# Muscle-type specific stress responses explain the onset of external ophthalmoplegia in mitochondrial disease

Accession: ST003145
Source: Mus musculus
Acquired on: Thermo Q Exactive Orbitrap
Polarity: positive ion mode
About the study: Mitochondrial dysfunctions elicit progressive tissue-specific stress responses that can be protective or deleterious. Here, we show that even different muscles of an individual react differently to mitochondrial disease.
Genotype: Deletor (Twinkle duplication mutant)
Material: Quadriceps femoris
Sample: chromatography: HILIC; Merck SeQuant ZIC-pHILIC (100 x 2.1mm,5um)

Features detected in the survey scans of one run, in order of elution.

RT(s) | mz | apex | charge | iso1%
112 | 439.246 | 4.7e5 | - | -
112 | 455.334 | 4.7e5 | - | -
112 | 468.441 | 4.6e5 | - | -
112 | 355.321 | 4.5e5 | - | -
112 | 339.290 | 4.1e5 | - | -
112 | 374.290 | 4.0e5 | - | -
112 | 383.215 | 3.7e5 | - | -
112 | 265.253 | 3.7e5 | - | -
112 | 309.279 | 3.7e5 | - | -
112 | 462.147 | 3.6e5 | - | -
112 | 299.241 | 3.5e5 | - | -
112 | 408.309 | 3.5e5 | - | -
112 | 315.205 | 3.2e5 | - | -
112 | 325.217 | 3.2e5 | - | -
112 | 353.305 | 3.1e5 | - | -
112 | 377.267 | 2.3e5 | - | -
112 | 341.204 | 1.8e5 | - | -
113 | 301.212 | 2.6e6 | 1 | 19
113 | 675.677 | 2.1e6 | 1 | 51
113 | 430.244 | 2.0e6 | 1 | 24
113 | 343.222 | 1.7e6 | 1 | 20
113 | 399.251 | 1.4e6 | 1 | 21
113 | 599.391 | 1.4e6 | 1 | 35
113 | 359.316 | 1.2e6 | - | -
113 | 344.280 | 1.1e6 | - | -
113 | 330.301 | 1.1e6 | - | -
113 | 440.410 | 7.8e5 | 1 | 31
113 | 450.379 | 6.2e5 | - | -
113 | 366.373 | 4.5e5 | - | -
113 | 303.232 | 4.1e5 | - | -
113 | 446.348 | 4.0e5 | - | -
113 | 235.242 | 3.8e5 | - | -
113 | 293.248 | 3.8e5 | - | -
113 | 383.316 | 3.1e5 | - | -
113 | 482.406 | 3.0e5 | - | -
113 | 388.342 | 2.9e5 | - | -
113 | 460.327 | 2.9e5 | - | -
113 | 412.295 | 2.8e5 | - | -
113 | 578.374 | 2.8e5 | - | -
114 | 253.253 | 1.7e6 | 1 | 21
114 | 345.237 | 1.6e6 | - | -
114 | 309.242 | 1.5e6 | - | -
114 | 390.312 | 1.2e6 | - | -
114 | 346.295 | 8.7e5 | - | -
114 | 390.323 | 7.6e5 | - | -
114 | 502.317 | 7.5e5 | 1 | 41
114 | 325.274 | 6.5e5 | - | -
114 | 337.274 | 6.3e5 | - | -
114 | 319.225 | 5.9e5 | - | -
114 | 392.311 | 5.5e5 | - | -
114 | 369.300 | 4.6e5 | - | -
114 | 349.235 | 3.8e5 | - | -
114 | 328.284 | 3.4e5 | - | -
114 | 338.363 | 3.1e5 | - | -
114 | 440.359 | 3.0e5 | - | -
114 | 531.270 | 3.0e5 | - | -
114 | 380.337 | 2.7e5 | - | -
114 | 342.300 | 2.3e5 | - | -
115 | 253.216 | 2.6e6 | 1 | 17
115 | 335.220 | 2.6e6 | 1 | 13
115 | 285.243 | 2.4e6 | 1 | 18
115 | 323.222 | 1.8e6 | 1 | 20
115 | 283.263 | 1.8e6 | 1 | 18
115 | 311.258 | 1.5e6 | 1 | 24
115 | 329.269 | 1.4e6 | - | -
115 | 352.321 | 1.4e6 | 1 | 21
115 | 327.253 | 1.3e6 | - | -
115 | 358.295 | 1.1e6 | 1 | 23
115 | 355.284 | 1.1e6 | - | -
115 | 302.269 | 9.9e5 | - | -
115 | 323.258 | 9.8e5 | - | -
115 | 317.207 | 9.3e5 | - | -
115 | 331.248 | 9.0e5 | - | -
115 | 235.206 | 7.6e5 | - | -
115 | 585.375 | 7.4e5 | 1 | 33
115 | 245.227 | 6.7e5 | - | -
115 | 225.222 | 6.7e5 | - | -
115 | 343.285 | 6.5e5 | - | -
115 | 351.252 | 5.8e5 | - | -
115 | 306.243 | 5.1e5 | - | -
115 | 264.240 | 5.1e5 | - | -
115 | 343.248 | 4.9e5 | - | -
115 | 420.332 | 4.5e5 | - | -
115 | 386.197 | 4.4e5 | - | -
115 | 335.256 | 4.0e5 | - | -
115 | 354.337 | 3.8e5 | - | -
115 | 217.195 | 3.7e5 | - | -
115 | 360.311 | 3.6e5 | - | -
115 | 415.342 | 3.4e5 | - | -
115 | 249.222 | 3.4e5 | - | -
115 | 365.267 | 3.4e5 | - | -
115 | 438.379 | 3.3e5 | - | -
115 | 163.148 | 3.3e5 | - | -
115 | 427.305 | 3.2e5 | - | -
115 | 350.233 | 3.1e5 | - | -
115 | 261.221 | 2.9e5 | - | -
115 | 57.069 | 2.7e5 | - | -
115 | 465.282 | 2.2e5 | - | -
117 | 416.228 | 2.6e6 | 1 | 22
117 | 314.269 | 1.7e6 | 1 | 22
117 | 310.311 | 1.6e6 | 1 | 19
117 | 257.211 | 1.6e6 | 1 | 19
117 | 316.249 | 1.2e6 | - | -
117 | 282.279 | 1.1e6 | - | -
117 | 357.311 | 9.5e5 | - | -
117 | 467.299 | 7.5e5 | - | -
117 | 360.275 | 7.4e5 | - | -
117 | 318.301 | 5.6e5 | - | -
117 | 381.202 | 4.4e5 | - | -
117 | 334.311 | 4.4e5 | - | -
117 | 387.192 | 4.4e5 | - | -
117 | 403.280 | 4.2e5 | - | -
117 | 742.637 | 3.9e5 | - | -
117 | 332.243 | 3.8e5 | - | -
117 | 357.300 | 3.6e5 | - | -
117 | 277.180 | 3.5e5 | - | -
117 | 436.270 | 3.4e5 | - | -
117 | 526.314 | 3.2e5 | - | -
117 | 364.248 | 3.2e5 | - | -
117 | 307.263 | 3.1e5 | - | -
117 | 394.353 | 3.0e5 | - | -
117 | 57.070 | 2.6e5 | - | -
117 | 438.285 | 2.4e5 | - | -
118 | 337.235 | 2.4e6 | 1 | 14
118 | 315.253 | 2.1e6 | 1 | 16
118 | 307.227 | 1.6e6 | - | -
118 | 277.216 | 1.4e6 | 1 | 23
118 | 281.211 | 1.2e6 | - | -
118 | 459.247 | 1.2e6 | - | -
118 | 344.243 | 1.1e6 | - | -
118 | 283.227 | 1.0e6 | - | -
118 | 358.259 | 7.5e5 | - | -
118 | 444.332 | 7.1e5 | - | -
118 | 373.295 | 6.8e5 | - | -
118 | 395.277 | 6.5e5 | - | -
118 | 291.195 | 6.4e5 | - | -
118 | 279.194 | 5.8e5 | - | -
118 | 342.264 | 4.8e5 | - | -
118 | 372.274 | 4.6e5 | - | -
118 | 357.170 | 4.4e5 | - | -
118 | 324.253 | 4.0e5 | - | -
119 | 353.267 | 2.6e6 | 1 | 19
119 | 485.359 | 2.4e6 | 1 | 31
119 | 309.206 | 2.2e6 | 1 | 15
119 | 243.196 | 2.0e6 | - | -
119 | 317.269 | 1.8e6 | - | -
119 | 311.222 | 1.8e6 | - | -
119 | 307.189 | 1.3e6 | - | -
119 | 325.237 | 1.3e6 | - | -
119 | 418.280 | 1.0e6 | - | -
119 | 287.222 | 9.2e5 | - | -
119 | 332.280 | 9.1e5 | - | -
119 | 280.264 | 9.0e5 | - | -
119 | 346.259 | 8.6e5 | - | -
119 | 328.248 | 8.4e5 | - | -
119 | 462.343 | 8.3e5 | - | -
119 | 255.232 | 8.0e5 | - | -
119 | 303.196 | 7.4e5 | - | -
119 | 345.264 | 7.1e5 | - | -
119 | 460.253 | 7.0e5 | - | -
119 | 292.227 | 6.6e5 | - | -
119 | 239.201 | 6.5e5 | - | -
119 | 280.236 | 6.3e5 | - | -
119 | 349.315 | 6.3e5 | - | -
119 | 267.232 | 6.1e5 | - | -
119 | 325.200 | 6.1e5 | - | -
119 | 339.154 | 5.6e5 | - | -
119 | 327.217 | 5.5e5 | - | -
119 | 301.238 | 5.5e5 | - | -
119 | 311.185 | 5.5e5 | - | -
119 | 339.217 | 5.3e5 | - | -
119 | 333.205 | 4.8e5 | - | -
119 | 298.274 | 4.8e5 | - | -
119 | 329.233 | 4.6e5 | - | -
119 | 362.290 | 4.6e5 | - | -
119 | 310.238 | 4.6e5 | - | -
119 | 265.216 | 4.5e5 | - | -
119 | 421.259 | 4.3e5 | - | -
119 | 348.275 | 4.3e5 | - | -
119 | 374.196 | 4.3e5 | - | -
119 | 304.249 | 4.1e5 | - | -
119 | 341.233 | 4.1e5 | - | -
119 | 423.274 | 4.1e5 | - | -
119 | 305.211 | 4.0e5 | - | -
119 | 342.228 | 3.7e5 | - | -
119 | 119.049 | 3.6e5 | - | -
119 | 388.269 | 3.5e5 | - | -
119 | 207.175 | 3.4e5 | - | -
119 | 325.140 | 3.4e5 | - | -
119 | 300.290 | 3.0e5 | - | -
119 | 368.265 | 3.0e5 | - | -
119 | 371.279 | 2.9e5 | - | -
119 | 319.190 | 2.7e5 | - | -
120 | 339.251 | 1.3e6 | - | -
120 | 271.191 | 1.3e6 | - | -
120 | 321.206 | 8.4e5 | - | -
120 | 237.112 | 8.4e5 | - | -
120 | 295.190 | 7.6e5 | - | -
120 | 219.175 | 7.3e5 | - | -
120 | 293.173 | 6.5e5 | - | -
